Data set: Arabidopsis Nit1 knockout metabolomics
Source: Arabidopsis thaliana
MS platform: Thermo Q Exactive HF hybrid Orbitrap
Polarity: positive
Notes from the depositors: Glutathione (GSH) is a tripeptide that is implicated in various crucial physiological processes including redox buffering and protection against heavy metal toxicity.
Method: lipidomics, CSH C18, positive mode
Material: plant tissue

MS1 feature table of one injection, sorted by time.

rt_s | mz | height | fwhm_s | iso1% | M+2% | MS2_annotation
432 | 149.0235 | 2.8e7 | 7 | - | - | C8H5O3+
433 | 782.6454 | 8.1e6 | 4 | 65 | - |
433 | 747.6086 | 7.0e6 | 4 | 57 | - |
434 | 893.5559 | 1.3e7 | 8 | - | - |
435 | 871.5749 | 1.2e9 | 5 | 62 | 20 |
435 | 217.8897 | 1.2e7 | 5 | 20 | - |
435 | 826.6334 | 9.9e6 | 5 | 52 | 16 | PE 42:3, C47H88NO8P [M+H]+
435 | 217.8965 | 8.1e6 | 5 | 18 | - |
435 | 218.1402 | 7.4e6 | 5 | - | - |
437 | 871.4742 | 5.5e6 | 6 | - | - |
438 | 682.6351 | 9.2e6 | 3 | 45 | 14 | C42H83NO5 [M+H]+
438 | 894.5593 | 8.7e6 | 4 | - | - |
439 | 149.0236 | 2.9e7 | 3 | 9 | - | C8H5O3+
443 | 149.0236 | 2.6e7 | 4 | - | - | C8H5O3+
443 | 508.5459 | 1.2e7 | 4 | 38 | 7 |
443 | 747.6088 | 6.4e6 | 7 | 63 | - |
443 | 894.7014 | 7.1e6 | 3 | 52 | 17 |
444 | 872.7184 | 2.3e7 | 5 | 59 | 18 |
445 | 814.6721 | 5.5e6 | 4 | 62 | 19 |
445 | 832.2420 | 7.5e7 | 4 | 80 | 70 |
446 | 854.6882 | 2.3e7 | 4 | 57 | 18 | C53H92NO7+
448 | 871.5746 | 3.3e8 | 4 | 61 | 20 |
448 | 648.6087 | 1.6e8 | 3 | 51 | 12 |
448 | 614.5731 | 3.0e7 | 4 | 33 | 5 | DG 34:0, C37H72O5 [M+NH4]+
448 | 613.5714 | 1.9e7 | 3 | - | - |
448 | 579.5353 | 1.4e7 | 3 | 40 | 10 | C37H71O4+
448 | 893.5561 | 1.4e7 | 4 | 58 | 18 |
448 | 619.5279 | 1.0e7 | 4 | 41 | 8 |
448 | 782.6457 | 9.9e6 | 9 | 57 | - |
448 | 630.5980 | 8.1e6 | 3 | 49 | 12 |
448 | 784.6597 | 7.5e6 | 3 | 45 | 13 |
451 | 149.0235 | 2.9e7 | 6 | - | - | C8H5O3+
452 | 158.0272 | 1.3e7 | 15 | - | - |
452 | 149.0236 | 2.7e7 | 3 | 9 | - | C8H5O3+
454 | 666.6405 | 5.7e6 | 4 | 46 | 11 | C42H84NO4+
457 | 301.1414 | 7.0e6 | 10 | 18 | 3 |
458 | 149.0236 | 3.1e7 | 10 | - | - | C8H5O3+
461 | 773.6212 | 1.5e7 | 4 | 58 | 16 |
461 | 850.6310 | 5.8e6 | 4 | 44 | 12 | C47H90NNaO8P+
461 | 768.6666 | 2.0e8 | 4 | 58 | 17 |
461 | 828.6490 | 4.5e7 | 4 | 53 | 16 | PE 42:2, C47H90NO8P [M+H]+
461 | 751.6396 | 8.2e6 | 4 | 58 | 16 | C53H83O2+
464 | 648.6089 | 7.8e7 | 4 | 49 | 12 |
464 | 613.5716 | 6.4e6 | 4 | 51 | 12 |
465 | 149.0236 | 3.2e7 | 2 | - | - | C8H5O3+
468 | 149.0236 | 3.1e7 | 5 | - | - | C8H5O3+
472 | 149.0236 | 3.3e7 | 3 | - | - | C8H5O3+
472 | 856.7042 | 2.4e7 | 3 | 61 | 19 |
472 | 668.6564 | 8.8e6 | 3 | 46 | 11 |
472 | 861.6592 | 7.6e6 | 5 | 59 | 20 |
476 | 906.2613 | 2.0e8 | 3 | 88 | 78 |
476 | 149.0236 | 3.5e7 | 7 | - | - | C8H5O3+
479 | 301.1414 | 8.1e6 | 8 | 16 | - |
482 | 536.5774 | 1.3e7 | 4 | 39 | 8 |
482 | 149.0236 | 3.1e7 | 3 | - | - | C8H5O3+
485 | 642.6042 | 6.9e7 | 4 | 43 | 10 | DG 36:0, C39H76O5 [M+NH4]+
485 | 607.5668 | 4.2e7 | 4 | 43 | 10 | C39H75O4+
485 | 814.6722 | 2.3e7 | 4 | 56 | 17 |
485 | 341.3055 | 6.6e6 | 4 | 25 | - | C21H41O3+
485 | 647.5595 | 2.8e7 | 5 | 40 | 11 |
487 | 149.0236 | 3.5e7 | 5 | - | - | C8H5O3+
490 | 301.1415 | 7.1e6 | 6 | 17 | 2 |
493 | 694.6720 | 5.6e6 | 5 | - | - |
494 | 149.0236 | 3.1e7 | 2 | - | - | C8H5O3+
496 | 832.7039 | 3.0e7 | 4 | 57 | 18 | C51H94NO7+
496 | 397.3834 | 1.3e7 | 5 | 31 | 5 |
497 | 149.0236 | 2.7e7 | 4 | - | - | C8H5O3+
497 | 856.6802 | 8.2e6 | 4 | 54 | 12 | PE 44:2, C49H94NO8P [M+H]+
497 | 837.6592 | 7.6e6 | 5 | - | - |
499 | 537.4450 | 9.8e7 | 4 | 38 | 8 |
499 | 536.4383 | 6.1e7 | 4 | - | - |
499 | 581.4360 | 1.1e7 | 2 | 44 | 9 | C41H57O2+
499 | 535.4306 | 7.5e6 | 3 | - | - |
500 | 721.6261 | 5.2e7 | 4 | 54 | 15 |
500 | 716.6719 | 9.1e8 | 5 | 55 | 16 |
500 | 681.6344 | 8.3e7 | 5 | 56 | 14 |
500 | 698.6612 | 3.3e7 | 5 | 56 | 14 |
500 | 179.1645 | 9.2e6 | 5 | 14 | - |
500 | 179.1696 | 6.4e6 | 5 | 14 | - |
502 | 676.6040 | 5.2e6 | 4 | 53 | 15 | C46H78NO2+
503 | 149.0235 | 2.5e7 | 3 | - | - | C8H5O3+
505 | 980.2799 | 2.3e8 | 4 | 94 | 90 |
505 | 714.6558 | 1.1e7 | 4 | 52 | - |
506 | 301.1413 | 7.3e6 | 10 | 17 | - |
509 | 864.6338 | 6.3e7 | 4 | 63 | 23 |
509 | 886.6153 | 1.2e7 | 4 | 58 | 23 |
510 | 149.0235 | 3.7e7 | 4 | - | - | C8H5O3+
512 | 890.7245 | 2.7e7 | 3 | 62 | 20 |
512 | 812.6564 | 1.1e7 | 4 | 60 | 20 |
512 | 895.6797 | 1.0e7 | 3 | 59 | 19 |
521 | 716.6718 | 5.5e6 | 4 | 51 | 23 |
521 | 149.0236 | 3.9e7 | 14 | - | - | C8H5O3+
523 | 768.6667 | 4.9e7 | 4 | 59 | 17 |
523 | 773.6213 | 7.9e6 | 5 | 60 | 15 |
523 | 751.6394 | 7.3e6 | 4 | 55 | 16 | C53H83O2+
526 | 654.6559 | 3.1e7 | 3 | 48 | 12 | C45H84NO+
526 | 619.6187 | 8.5e6 | 2 | 46 | 11 | C45H79+
526 | 659.6112 | 5.4e6 | 4 | 49 | 13 |
528 | 149.0235 | 3.4e7 | 4 | - | - | C8H5O3+
531 | 1054.2993 | 2.6e8 | 4 | 102 | 101 |
